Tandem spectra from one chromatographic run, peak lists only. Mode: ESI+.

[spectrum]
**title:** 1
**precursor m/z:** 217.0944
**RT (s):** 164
M/Z;Intensity
157.105;0.82
159.949;0.48
161.074;1.00
174.991;0.54
179.010;0.56
187.065;0.72
188.158;0.48
191.239;0.93
204.128;0.75
215.093;0.82
215.131;0.39

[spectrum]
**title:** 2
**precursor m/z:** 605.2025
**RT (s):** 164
M/Z;Intensity
199.978;0.69
249.109;0.75
260.995;1.00
261.056;0.75
267.117;0.55
269.127;0.61
340.848;0.87
414.033;0.64
456.555;0.53
461.121;0.67
468.203;0.69
482.819;0.63
484.951;0.72
526.268;0.59
540.942;0.59
602.538;0.58
602.724;0.67
603.215;0.53

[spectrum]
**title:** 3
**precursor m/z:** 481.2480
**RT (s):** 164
M/Z;Intensity
124.973;0.45
129.100;0.51
137.063;0.40
256.960;0.73
265.085;0.40
291.086;0.52
309.139;0.47
315.136;1.00
336.928;0.45
384.056;0.49
385.953;0.40
393.185;0.42
398.864;0.53
432.221;0.45
448.183;0.36
459.669;0.44
462.113;0.42
478.525;0.39

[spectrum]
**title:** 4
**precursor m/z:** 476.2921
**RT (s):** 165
M/Z;Intensity
211.081;0.61
257.132;0.40
286.069;0.40
289.201;0.46
296.194;0.59
305.048;0.46
327.073;0.40
327.102;0.45
335.035;0.46
342.110;0.44
380.003;0.47
393.134;0.40
413.260;0.47
415.269;0.49
429.304;0.42
433.173;0.52
459.282;1.00
460.281;0.96

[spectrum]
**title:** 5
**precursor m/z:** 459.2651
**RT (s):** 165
M/Z;Intensity
103.000;1.00
136.072;0.70
178.879;0.84
209.123;0.53
233.910;0.77
240.013;0.95
249.071;0.86
257.139;0.64
282.144;0.89
323.147;0.86
326.166;0.67
330.031;0.72
331.218;0.69
392.073;0.86
399.281;0.77
415.260;0.53
417.104;0.70
457.245;0.58

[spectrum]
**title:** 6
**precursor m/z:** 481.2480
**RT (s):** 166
M/Z;Intensity
103.054;0.67
143.119;0.62
177.997;0.92
195.994;0.95
213.075;0.65
218.069;0.77
235.056;0.65
259.098;0.63
279.124;0.60
341.109;1.00
348.118;0.60
400.157;0.85
405.173;0.62
423.277;0.80
437.728;0.77
442.279;0.92
451.149;0.67
461.693;0.75

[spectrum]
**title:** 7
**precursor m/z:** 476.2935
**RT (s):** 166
M/Z;Intensity
119.086;0.37
141.069;0.33
173.077;0.29
177.114;0.31
179.090;0.41
221.139;0.30
230.109;0.32
238.099;0.30
265.143;0.30
266.165;0.26
280.135;0.29
353.223;0.30
413.272;0.27
415.273;0.36
442.710;0.34
459.276;1.00
460.288;0.30
476.297;0.32

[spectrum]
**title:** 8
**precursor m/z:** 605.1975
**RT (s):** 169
M/Z;Intensity
113.916;0.48
189.052;0.52
211.223;0.70
255.145;0.84
312.166;0.66
317.066;0.70
339.197;0.55
360.131;0.49
401.224;0.60
411.183;0.63
420.040;0.55
458.432;0.64
478.517;1.00
516.652;0.51
518.268;0.57
534.104;0.70
536.945;0.58
599.840;0.67

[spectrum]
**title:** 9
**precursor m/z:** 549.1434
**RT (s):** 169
M/Z;Intensity
95.068;0.83
208.068;0.78
238.959;0.77
247.075;1.00
262.009;0.65
278.054;0.72
278.084;0.70
321.936;0.70
375.157;0.68
398.999;0.67
483.786;0.77
504.497;0.70
526.506;0.88
527.000;0.75
527.499;0.78
528.004;0.67
547.145;0.93
547.199;0.70

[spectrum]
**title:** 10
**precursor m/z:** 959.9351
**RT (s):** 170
M/Z;Intensity
383.923;0.82
425.133;0.77
441.308;0.73
441.526;0.65
445.226;0.71
456.551;1.00
486.960;0.65
516.213;0.73
533.152;0.73
625.170;0.66
752.549;0.79
754.570;0.73
779.060;0.77
784.006;0.74
792.510;0.73
817.603;0.79
881.362;0.71
935.916;0.73

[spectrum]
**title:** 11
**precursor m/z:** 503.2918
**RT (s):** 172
M/Z;Intensity
111.111;0.33
133.090;0.33
173.080;0.38
177.109;1.00
178.119;0.42
208.947;0.36
221.136;0.60
275.935;0.36
324.228;0.37
355.929;0.39
365.202;0.37
368.079;0.42
369.015;0.53
400.734;0.31
428.872;0.37
459.050;0.39
460.984;0.31
485.258;0.34

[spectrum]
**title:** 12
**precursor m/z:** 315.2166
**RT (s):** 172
M/Z;Intensity
102.093;0.56
149.059;0.72
153.022;0.96
183.856;0.65
251.872;0.61
257.065;0.74
259.115;1.00
275.003;0.50
278.078;0.81
280.136;0.72
281.163;0.48
282.124;0.76
285.696;0.81
295.199;0.72
297.089;0.69
299.185;0.70
299.258;0.81
313.141;0.59

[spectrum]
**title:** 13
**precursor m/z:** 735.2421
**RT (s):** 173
M/Z;Intensity
225.089;0.61
243.950;0.64
249.933;0.77
262.099;1.00
277.073;0.96
361.030;0.89
389.111;0.86
391.017;0.82
393.066;0.59
400.137;0.68
435.965;0.61
475.322;0.86
476.012;0.96
591.917;0.66
607.002;0.70
638.274;0.79
644.216;0.70
650.266;0.75

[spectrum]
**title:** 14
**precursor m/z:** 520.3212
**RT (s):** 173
M/Z;Intensity
116.072;0.50
164.920;0.51
178.114;0.57
219.110;0.49
228.115;0.66
242.111;0.60
279.157;0.47
323.867;0.66
325.179;0.49
331.152;0.47
337.202;0.51
452.160;0.64
476.104;0.61
480.473;0.57
489.497;0.61
490.691;0.54
498.476;0.59
520.319;1.00

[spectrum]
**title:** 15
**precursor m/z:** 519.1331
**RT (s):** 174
M/Z;Intensity
183.061;0.71
226.064;0.77
245.950;1.00
252.981;0.68
332.055;0.74
342.927;0.85
359.093;0.69
367.041;0.68
400.089;0.84
415.131;0.98
427.052;0.66
459.080;0.71
462.746;0.66
464.902;0.90
480.482;0.71
498.498;0.77
507.515;0.87
516.186;0.82

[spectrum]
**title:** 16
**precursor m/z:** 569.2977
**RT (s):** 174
M/Z;Intensity
175.945;0.61
181.053;0.65
197.079;0.51
205.050;0.62
208.010;0.51
211.130;0.49
249.112;0.55
331.018;0.91
361.182;0.68
434.047;0.57
457.201;0.52
478.068;0.78
506.255;0.88
526.513;0.77
531.017;1.00
536.461;0.96
539.517;0.62
566.301;0.49

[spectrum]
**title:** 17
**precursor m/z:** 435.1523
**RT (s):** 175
M/Z;Intensity
161.944;0.59
181.050;1.00
225.077;0.34
235.098;0.45
260.092;0.34
261.056;0.53
275.888;0.53
281.062;0.39
302.090;0.73
313.120;0.35
334.067;0.36
373.074;0.35
383.143;0.53
386.180;0.52
403.176;0.41
404.428;0.56
417.150;0.67
433.226;0.36

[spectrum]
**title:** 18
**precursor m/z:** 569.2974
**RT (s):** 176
M/Z;Intensity
164.869;0.71
177.056;0.74
181.053;0.79
197.048;0.83
222.054;0.72
249.116;0.93
255.014;0.81
267.136;0.78
340.121;0.71
368.698;1.00
381.902;0.78
389.131;0.69
389.162;0.74
460.078;0.76
506.121;0.69
522.153;0.69
525.661;0.76
526.528;0.71

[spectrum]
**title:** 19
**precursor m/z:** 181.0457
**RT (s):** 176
M/Z;Intensity
80.990;0.73
108.026;0.49
118.947;0.54
134.099;0.47
136.874;0.27
137.021;0.59
141.960;1.00
142.023;0.76
144.845;0.51
165.089;0.47

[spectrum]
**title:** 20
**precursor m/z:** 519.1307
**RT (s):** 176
M/Z;Intensity
131.100;0.73
137.065;0.98
153.988;0.92
175.078;0.73
181.053;0.80
196.970;0.80
199.051;0.98
243.010;0.76
278.240;0.78
280.096;0.96
297.113;0.84
299.915;0.96
303.115;0.76
315.166;1.00
391.947;0.92
446.057;0.88
480.316;0.78
480.473;0.90

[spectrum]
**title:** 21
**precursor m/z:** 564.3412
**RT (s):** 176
M/Z;Intensity
141.069;0.67
151.041;0.58
170.147;0.68
181.053;0.66
208.137;0.77
221.142;0.67
237.007;0.73
265.159;0.62
273.033;0.68
300.981;0.58
342.036;0.58
385.113;0.74
388.982;0.55
487.193;0.58
505.143;0.59
547.327;0.78
548.329;1.00
548.341;0.62

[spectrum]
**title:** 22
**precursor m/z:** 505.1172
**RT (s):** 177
M/Z;Intensity
117.088;0.67
130.024;0.62
188.136;0.58
209.153;0.86
239.098;0.55
263.137;0.73
318.208;0.56
367.091;0.58
378.131;0.62
385.062;0.74
389.064;0.71
391.238;0.58
415.144;0.60
443.171;0.88
445.184;1.00
502.126;0.60
503.129;0.62
503.167;0.58

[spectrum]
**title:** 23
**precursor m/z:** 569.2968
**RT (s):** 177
M/Z;Intensity
157.098;1.00
167.818;0.68
168.056;0.76
205.047;0.76
214.058;0.87
243.040;0.76
266.012;0.69
281.947;0.65
308.143;0.76
361.166;0.92
362.169;0.66
413.260;0.84
426.057;0.76
451.530;0.74
458.965;0.84
466.989;0.69
514.045;0.86
526.516;0.76

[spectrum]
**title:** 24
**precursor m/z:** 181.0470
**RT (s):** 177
M/Z;Intensity
97.973;0.68
98.986;0.10
99.006;0.26
123.007;0.11
130.968;0.42
137.086;0.90
141.961;1.00
150.013;0.63
153.056;0.53
165.025;0.55
179.108;0.83

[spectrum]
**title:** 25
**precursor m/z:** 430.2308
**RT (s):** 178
M/Z;Intensity
115.036;0.74
136.075;0.36
159.067;0.37
174.026;0.34
197.098;0.37
216.125;1.00
217.126;0.42
218.136;0.50
233.113;0.43
340.022;0.51
351.217;0.36
361.991;0.50
369.260;0.45
389.339;0.39
408.074;0.36
412.144;0.38
413.365;0.35
427.278;0.44

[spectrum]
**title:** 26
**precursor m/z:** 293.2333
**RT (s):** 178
M/Z;Intensity
77.933;0.19
79.030;0.14
116.078;0.20
124.993;0.17
142.126;0.18
142.154;0.18
160.135;1.00
161.131;0.17
193.818;0.16
199.076;0.17
224.144;0.23
233.123;0.20
235.099;0.14
250.090;0.19
273.211;0.20
274.217;0.19
274.248;0.18
291.711;0.20

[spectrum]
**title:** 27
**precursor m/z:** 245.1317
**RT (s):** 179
M/Z;Intensity
120.089;0.51
159.092;0.66
171.103;0.77
171.127;0.69
201.012;0.72
201.145;0.75
202.947;0.78
202.987;0.72
212.926;0.08
224.066;0.80
228.079;1.00
243.053;0.34

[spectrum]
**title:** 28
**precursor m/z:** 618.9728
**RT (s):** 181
M/Z;Intensity
107.000;1.00
155.089;0.57
293.222;0.81
336.151;0.72
345.120;0.60
353.111;0.69
361.189;0.60
373.155;0.57
401.153;0.55
436.938;0.57
437.062;0.69
506.103;0.68
515.924;0.49
541.076;0.49
581.519;0.49
585.234;0.55
615.929;0.59
616.823;0.55

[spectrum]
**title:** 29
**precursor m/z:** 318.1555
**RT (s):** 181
M/Z;Intensity
131.004;0.91
159.065;0.91
160.146;1.00
212.060;0.64
217.165;0.88
249.225;0.80
265.941;0.73
271.168;0.84
278.210;0.70
280.066;0.89
281.152;0.63
284.070;0.84
285.033;0.73
285.063;1.00
289.110;0.70
308.188;0.84
313.768;0.73
316.221;0.68

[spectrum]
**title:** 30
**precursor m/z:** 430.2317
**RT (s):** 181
M/Z;Intensity
92.930;0.50
102.090;0.35
108.098;0.32
115.039;0.33
133.087;0.28
158.994;0.46
159.067;0.31
160.073;0.38
215.216;0.35
216.122;1.00
217.127;0.33
283.004;0.36
308.772;0.31
384.102;0.40
387.237;0.30
393.832;0.27
401.850;0.26
419.714;0.54

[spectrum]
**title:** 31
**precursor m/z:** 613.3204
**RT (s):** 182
M/Z;Intensity
108.871;0.94
118.089;0.88
179.021;0.78
361.061;0.71
387.045;0.82
399.238;0.90
413.264;0.86
484.495;0.84
491.666;0.90
496.031;1.00
504.171;0.82
512.607;0.76
517.702;0.84
549.296;0.98
553.076;0.76
553.591;0.76
581.543;0.88
586.323;1.00

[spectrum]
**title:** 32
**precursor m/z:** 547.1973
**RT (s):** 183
M/Z;Intensity
106.051;0.95
159.067;0.93
221.082;0.95
228.924;0.91
241.071;0.82
308.024;1.00
322.321;0.76
331.051;0.96
365.084;0.80
397.129;0.84
429.090;0.84
431.505;0.95
470.967;0.95
510.006;0.95
525.994;0.91
527.006;0.82
545.159;0.93
545.292;0.95

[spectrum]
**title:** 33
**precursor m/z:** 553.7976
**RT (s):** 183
M/Z;Intensity
119.906;0.35
141.017;0.35
181.050;1.00
303.119;0.43
343.112;0.38
355.189;0.34
417.190;0.39
421.036;0.33
428.299;0.42
445.137;0.36
447.888;0.37
503.242;0.41
508.290;0.46
510.487;0.40
528.347;0.55
543.504;0.40
551.219;0.36
552.051;0.45

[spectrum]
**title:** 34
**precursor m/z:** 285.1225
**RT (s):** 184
M/Z;Intensity
96.005;0.53
121.103;0.67
125.106;0.73
129.089;0.68
160.993;0.56
161.102;0.95
182.160;0.65
191.178;0.65
209.195;1.00
211.209;0.53
215.055;0.76
215.105;0.58
253.146;0.67
265.276;0.68
267.188;0.91
268.009;0.55
269.137;0.56
283.155;0.65

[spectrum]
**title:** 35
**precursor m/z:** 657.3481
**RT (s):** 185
M/Z;Intensity
125.055;0.30
215.154;0.31
267.156;1.00
268.170;0.31
270.013;0.25
305.007;0.30
311.021;0.36
312.975;0.27
352.995;0.27
393.201;0.29
474.256;0.34
495.012;0.26
566.561;0.29
570.139;0.27
571.037;0.31
584.147;0.31
646.198;0.26
655.845;0.45

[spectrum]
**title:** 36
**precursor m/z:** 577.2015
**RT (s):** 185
M/Z;Intensity
107.052;0.70
177.172;0.61
199.059;0.71
214.259;0.70
243.037;0.86
254.046;0.70
304.003;0.86
304.326;0.73
317.066;0.70
336.067;0.68
352.064;0.89
399.130;0.62
407.118;0.62
419.086;0.85
465.988;0.64
485.551;0.59
519.315;0.68
553.600;1.00

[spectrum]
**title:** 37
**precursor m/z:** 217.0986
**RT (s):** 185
M/Z;Intensity
132.006;0.71
133.927;0.78
135.050;0.90
155.106;0.81
175.065;0.68
175.995;0.25
199.077;0.17
207.084;0.75
214.076;1.00
215.087;0.54

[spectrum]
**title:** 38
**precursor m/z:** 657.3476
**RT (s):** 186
M/Z;Intensity
201.131;0.70
225.089;0.94
253.076;0.80
265.146;0.88
267.016;1.00
289.807;0.68
326.242;0.96
332.120;0.82
339.157;0.72
360.951;0.88
373.228;0.68
429.090;0.74
436.027;0.76
608.130;0.74
637.385;0.84
653.412;0.96
654.419;0.72
655.591;0.92

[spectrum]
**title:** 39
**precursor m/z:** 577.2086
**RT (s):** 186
M/Z;Intensity
168.074;0.58
191.030;0.59
201.058;0.49
207.027;0.63
227.223;0.93
251.136;0.66
301.976;0.61
338.208;0.66
405.954;0.66
408.179;0.59
423.121;0.58
454.979;0.70
484.981;0.58
488.921;0.63
533.998;0.90
575.169;0.88
575.198;1.00
575.306;0.70

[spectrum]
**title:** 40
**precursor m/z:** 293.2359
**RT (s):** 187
M/Z;Intensity
99.951;0.21
101.090;0.25
110.868;0.31
140.101;0.25
142.124;0.24
151.041;0.21
160.135;1.00
161.054;0.23
191.085;0.26
219.172;0.23
231.073;0.25
233.068;0.23
233.114;0.18
254.871;0.13
272.872;0.10
276.116;0.19
291.113;0.08
291.140;0.28

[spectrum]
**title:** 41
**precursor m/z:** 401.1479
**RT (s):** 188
M/Z;Intensity
107.050;0.43
109.033;0.37
159.077;0.34
227.004;0.35
248.096;0.44
268.110;0.32
272.172;0.40
278.058;0.44
306.085;0.36
310.081;0.46
349.069;0.34
351.122;0.38
356.111;0.69
356.954;0.34
357.120;0.34
371.136;0.35
382.338;0.41
383.142;1.00

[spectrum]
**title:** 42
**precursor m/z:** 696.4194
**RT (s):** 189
M/Z;Intensity
82.059;0.39
129.070;0.45
232.871;0.35
249.945;0.38
347.038;0.42
361.087;0.50
437.250;0.35
439.141;0.55
512.918;0.40
521.104;0.36
527.063;0.53
544.939;0.37
603.203;0.41
617.159;0.39
627.351;0.35
679.410;1.00
680.446;0.35
696.422;0.58

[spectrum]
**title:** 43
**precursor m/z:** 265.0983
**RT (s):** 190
M/Z;Intensity
120.041;0.35
123.120;0.31
132.872;0.28
173.068;0.36
174.991;0.26
187.196;0.24
190.070;0.39
191.063;0.36
205.089;1.00
207.047;0.25
221.154;0.34
225.054;0.37
227.058;0.26
235.099;0.28
235.899;0.32
249.112;0.28
249.147;0.40
265.101;0.33

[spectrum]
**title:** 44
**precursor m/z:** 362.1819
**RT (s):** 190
M/Z;Intensity
120.094;0.70
131.004;0.79
133.085;0.71
169.058;0.92
193.090;0.62
197.047;0.86
199.059;0.62
205.090;0.67
212.222;0.91
305.132;0.76
320.042;0.79
324.085;0.92
325.175;0.89
343.060;0.70
351.196;0.73
351.701;0.95
351.885;1.00
359.682;0.74

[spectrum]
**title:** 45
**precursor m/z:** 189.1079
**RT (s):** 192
M/Z;Intensity
97.103;0.35
102.047;0.35
117.934;0.26
125.101;0.31
126.101;0.28
133.106;0.29
135.124;0.34
147.100;0.23
148.972;0.28
149.948;0.27
149.970;0.22
153.092;0.28
165.115;0.28
171.102;1.00
187.057;0.32

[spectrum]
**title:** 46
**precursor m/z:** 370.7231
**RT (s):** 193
M/Z;Intensity
109.067;0.31
109.100;0.32
123.085;0.36
144.085;0.33
153.142;0.37
166.088;0.30
210.116;0.61
211.172;0.65
221.138;0.31
247.109;0.32
291.032;0.33
324.107;0.32
351.210;0.32
355.231;0.42
362.219;1.00
362.727;0.65
368.213;0.33
369.223;0.32

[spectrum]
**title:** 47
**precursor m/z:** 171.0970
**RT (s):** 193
M/Z;Intensity
130.008;0.73
154.960;1.00
169.125;0.92

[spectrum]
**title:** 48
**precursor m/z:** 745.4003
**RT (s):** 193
M/Z;Intensity
133.085;0.60
175.803;0.64
181.063;0.68
193.170;1.00
229.060;0.60
230.052;0.65
272.974;0.68
330.179;0.54
339.116;0.67
364.332;0.68
421.036;0.57
443.129;0.70
444.063;0.67
462.249;0.67
626.608;0.65
630.175;0.73
724.422;0.56
742.472;0.59

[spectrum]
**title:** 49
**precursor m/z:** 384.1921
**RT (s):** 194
M/Z;Intensity
134.092;0.39
155.044;0.51
166.088;0.43
186.103;0.35
188.106;0.36
209.111;0.37
213.096;0.42
289.110;0.40
295.192;0.33
331.134;0.34
341.212;0.43
344.728;0.41
353.260;0.33
373.212;0.89
373.722;1.00
373.801;0.39
374.198;0.35
381.688;0.37

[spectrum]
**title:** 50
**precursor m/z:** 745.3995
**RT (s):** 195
M/Z;Intensity
144.888;0.72
215.149;0.91
220.075;0.75
229.081;1.00
269.147;0.68
323.050;0.63
337.162;0.54
394.919;0.70
414.167;0.54
462.181;0.58
473.173;0.63
550.836;0.54
576.042;0.79
584.176;0.79
585.263;0.56
643.575;0.56
725.183;0.58
743.263;0.89

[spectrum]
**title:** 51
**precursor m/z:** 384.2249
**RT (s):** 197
M/Z;Intensity
133.089;0.96
134.090;0.46
146.095;0.48
155.099;0.45
177.071;0.42
177.111;0.83
199.118;0.50
221.130;0.48
243.149;1.00
257.946;0.57
259.089;0.51
265.162;0.50
305.222;0.43
307.085;0.43
323.226;0.41
342.209;0.48
382.193;0.43
382.252;0.42

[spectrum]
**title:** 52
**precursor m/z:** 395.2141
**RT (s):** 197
M/Z;Intensity
133.089;0.46
189.063;0.39
210.114;0.50
220.955;0.45
232.124;0.45
237.138;0.47
254.258;0.38
287.177;0.38
298.170;0.48
320.683;0.43
333.143;0.45
337.093;0.40
363.242;0.60
373.213;0.39
384.233;0.74
384.729;0.58
385.222;1.00
393.181;0.71

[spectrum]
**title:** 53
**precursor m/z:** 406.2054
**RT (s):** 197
M/Z;Intensity
177.119;0.33
209.051;0.34
210.117;0.56
216.986;0.47
261.156;0.43
281.069;0.46
298.164;0.55
312.989;0.41
340.294;0.34
361.344;0.38
362.094;0.36
362.128;0.38
363.215;0.43
391.139;0.39
395.228;1.00
395.729;0.74
399.751;0.42
403.735;0.42

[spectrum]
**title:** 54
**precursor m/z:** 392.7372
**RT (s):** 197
M/Z;Intensity
149.024;0.60
155.099;0.57
166.092;0.54
179.111;0.53
217.106;0.56
221.136;0.97
228.981;0.49
232.127;1.00
245.148;0.50
245.888;0.54
253.992;0.56
276.166;0.50
340.194;0.57
342.187;0.61
348.407;0.62
364.122;0.78
384.236;0.96
391.168;0.51

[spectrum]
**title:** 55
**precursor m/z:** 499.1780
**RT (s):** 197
M/Z;Intensity
94.042;0.63
120.085;0.80
141.090;0.58
147.047;0.80
147.083;0.75
174.026;0.85
229.008;0.69
266.944;1.00
277.156;0.51
305.083;0.66
319.153;0.62
357.996;0.69
401.085;0.55
417.348;0.62
443.116;0.72
457.159;0.75
497.166;0.55
497.366;0.62

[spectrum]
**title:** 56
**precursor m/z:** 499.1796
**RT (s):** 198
M/Z;Intensity
108.049;0.66
117.092;0.87
152.115;0.93
182.061;0.77
189.926;0.87
209.074;0.75
214.941;0.82
216.915;0.61
242.932;0.59
279.141;0.61
321.079;1.00
329.977;0.62
381.241;0.70
384.723;0.62
411.018;0.75
442.291;0.77
462.066;0.66
496.245;0.77

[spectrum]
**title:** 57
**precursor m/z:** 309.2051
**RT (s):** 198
M/Z;Intensity
102.077;0.44
102.986;0.38
107.052;0.32
121.042;0.37
127.102;0.42
145.104;0.38
186.970;0.34
194.081;0.41
206.154;0.50
219.202;0.44
229.129;0.42
231.982;0.37
251.127;0.59
251.208;0.38
252.220;0.42
265.124;0.35
290.139;0.37
307.148;1.00

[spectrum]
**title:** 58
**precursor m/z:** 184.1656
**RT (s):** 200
M/Z;Intensity
109.106;0.74
111.079;0.30
113.965;0.69
120.050;0.84
127.095;0.59
130.952;0.62
141.959;0.66
142.028;0.77
145.932;0.77
155.017;0.69
176.971;1.00
182.056;0.79

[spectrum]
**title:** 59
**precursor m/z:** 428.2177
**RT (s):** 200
M/Z;Intensity
162.078;0.62
166.093;0.52
181.053;0.52
245.155;0.53
252.950;0.57
276.835;0.46
331.076;0.47
344.651;0.51
353.163;0.49
395.228;0.56
417.246;0.99
417.731;1.00
418.235;0.58
425.207;0.86
425.739;0.75
425.755;0.53
426.243;0.49
426.283;0.47

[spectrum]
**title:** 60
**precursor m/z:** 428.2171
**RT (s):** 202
M/Z;Intensity
133.087;0.47
149.101;0.44
155.100;1.00
177.111;0.45
185.224;0.44
199.124;0.69
221.133;0.43
243.157;0.59
244.156;0.54
265.163;0.62
320.188;0.47
322.125;0.40
330.700;0.61
372.084;0.44
397.082;0.41
408.126;0.49
409.245;0.44
417.731;0.45

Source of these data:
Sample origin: Homo sapiens
MS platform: maXis
Method: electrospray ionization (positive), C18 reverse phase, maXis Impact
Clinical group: healthy
Extract: ethanol-water (1:1)
Material: skin swab
Data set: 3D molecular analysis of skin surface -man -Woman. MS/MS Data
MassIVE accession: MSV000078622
